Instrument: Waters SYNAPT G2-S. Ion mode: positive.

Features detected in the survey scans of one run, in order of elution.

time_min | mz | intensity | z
9.83 | 432.999 | 8.6e2 | -
9.83 | 215.003 | 7.5e2 | 1
9.83 | 412.987 | 6.3e2 | -
9.83 | 333.071 | 4.8e2 | -
9.84 | 125.025 | 1.6e3 | -
9.84 | 291.152 | 1.5e3 | -
9.84 | 214.026 | 1.4e3 | -
9.84 | 311.101 | 1.4e3 | -
9.84 | 192.014 | 1.3e3 | -
9.84 | 528.974 | 1.3e3 | -
9.84 | 176.019 | 1.2e3 | -
9.84 | 445.985 | 7.6e2 | -
9.84 | 143.019 | 7.6e2 | -
9.84 | 411.989 | 7.5e2 | -
9.84 | 245.124 | 7.0e2 | -
9.84 | 625.028 | 6.8e2 | -
9.84 | 400.995 | 4.5e2 | -
9.86 | 169.046 | 1.6e3 | -
9.86 | 298.992 | 1.4e3 | -
9.86 | 489.030 | 1.2e3 | -
9.86 | 510.989 | 1.1e3 | -
9.86 | 196.993 | 8.7e2 | -
9.86 | 153.003 | 8.0e2 | -
9.86 | 511.992 | 6.5e2 | -
9.86 | 168.032 | 6.2e2 | -
9.86 | 144.032 | 5.8e2 | -
9.86 | 142.042 | 4.6e2 | -
9.86 | 332.985 | 4.6e2 | -
9.86 | 703.025 | 4.6e2 | -
9.86 | 795.139 | 4.4e2 | -
9.88 | 195.014 | 1.9e3 | 1
9.88 | 431.999 | 1.7e3 | -
9.88 | 410.989 | 1.6e3 | -
9.88 | 389.114 | 1.4e3 | 1
9.88 | 184.073 | 1.2e3 | -
9.88 | 173.011 | 1.1e3 | -
9.88 | 210.024 | 8.8e2 | -
9.88 | 466.953 | 6.9e2 | -
9.88 | 187.027 | 6.8e2 | -
9.88 | 358.016 | 6.5e2 | -
